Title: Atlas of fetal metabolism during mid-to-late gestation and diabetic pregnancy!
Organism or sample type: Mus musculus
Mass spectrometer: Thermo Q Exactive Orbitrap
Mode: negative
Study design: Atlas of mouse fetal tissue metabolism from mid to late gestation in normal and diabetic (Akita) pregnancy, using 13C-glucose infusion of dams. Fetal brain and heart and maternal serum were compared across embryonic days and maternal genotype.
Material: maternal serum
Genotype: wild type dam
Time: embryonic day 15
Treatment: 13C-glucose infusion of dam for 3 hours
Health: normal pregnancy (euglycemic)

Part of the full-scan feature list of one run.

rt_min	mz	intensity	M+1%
16.43	188.926	2.3e5	-
16.43	399.882	2.2e5	-
16.43	150.961	2.2e5	-
16.43	449.859	2.1e5	-
16.43	206.870	2.1e5	-
16.43	188.955	2.1e5	-
16.43	266.928	2.0e5	-
16.43	122.973	2.0e5	-
16.43	81.989	1.9e5	-
16.43	162.982	1.8e5	-
16.43	400.656	1.8e5	-
16.43	163.015	1.7e5	-
16.43	184.941	1.7e5	-
16.43	140.960	1.7e5	-
16.43	207.029	1.6e5	-
16.43	188.952	1.6e5	-
16.43	228.949	1.5e5	-
16.43	141.022	1.5e5	-
16.43	163.993	1.5e5	-
16.43	334.921	1.4e5	-
16.43	134.971	1.4e5	-
16.43	228.881	1.3e5	-
16.43	376.905	1.3e5	-
16.43	372.891	1.1e5	-
16.43	199.954	1.0e5	-
16.43	73.726	9.7e4	-
16.43	158.987	8.4e4	-
16.43	315.400	8.3e4	-
16.43	100.217	8.1e4	-
16.43	139.992	7.9e4	-
16.43	205.965	7.6e4	-
16.43	83.724	7.4e4	-
16.43	621.812	6.2e4	-
16.43	91.636	6.0e4	-
16.43	171.984	4.1e4	-
16.49	122.929	4.0e5	-
16.49	620.781	2.8e5	-
16.49	122.953	2.5e5	-
16.49	122.957	2.3e5	-
16.49	567.799	1.9e5	-
16.49	294.844	1.8e5	-
16.49	188.901	1.6e5	-
16.49	163.012	1.5e5	-
16.49	207.026	1.5e5	-
16.49	183.024	1.5e5	-
16.49	185.032	1.5e5	-
16.49	143.031	1.3e5	-
16.49	334.825	1.3e5	-
16.49	184.975	1.3e5	-
16.49	91.242	1.3e5	-
16.49	206.938	1.2e5	-
16.49	100.970	1.2e5	-
16.49	693.758	1.1e5	-
16.49	165.013	9.9e4	-
16.49	144.992	9.2e4	-
16.49	84.989	9.1e4	-
16.49	290.931	7.9e4	-
16.49	228.912	7.6e4	-
16.49	145.020	6.8e4	-
16.49	188.917	6.0e4	-
16.49	109.984	5.7e4	-
16.54	228.891	3.9e5	-
16.54	228.966	3.4e5	-
16.54	734.732	3.2e5	-
16.54	456.857	3.0e5	-
16.54	302.890	2.8e5	-
16.54	166.979	2.7e5	-
16.54	946.660	2.3e5	-
16.54	166.931	2.1e5	-
16.54	122.975	2.0e5	-
16.54	310.934	1.5e5	-
16.54	294.954	1.5e5	-
16.54	606.786	1.5e5	-
16.54	409.355	1.5e5	-
16.54	162.935	1.4e5	-
16.54	524.803	1.3e5	-
16.54	162.980	1.1e5	-
16.60	293.898	4.6e5	-
16.60	424.827	4.4e5	-
16.60	253.905	4.0e5	-
16.60	578.770	3.4e5	-
16.60	359.869	2.9e5	-
16.60	244.944	1.3e5	-
16.60	309.892	1.3e5	-
16.60	269.900	1.3e5	-
16.60	144.954	7.0e4	-
16.60	204.892	5.9e4	-
16.65	660.716	3.2e5	-
16.65	371.845	3.2e5	-
16.65	204.879	2.9e5	-
16.65	204.833	2.6e5	-
16.65	594.744	2.6e5	-
16.65	204.922	2.0e5	-
16.65	474.805	1.9e5	-
16.65	100.981	1.7e5	-
16.65	391.841	1.6e5	-
16.65	182.863	1.1e5	-
16.65	204.931	1.0e5	-
16.65	204.900	9.0e4	-
16.65	350.894	8.4e4	-
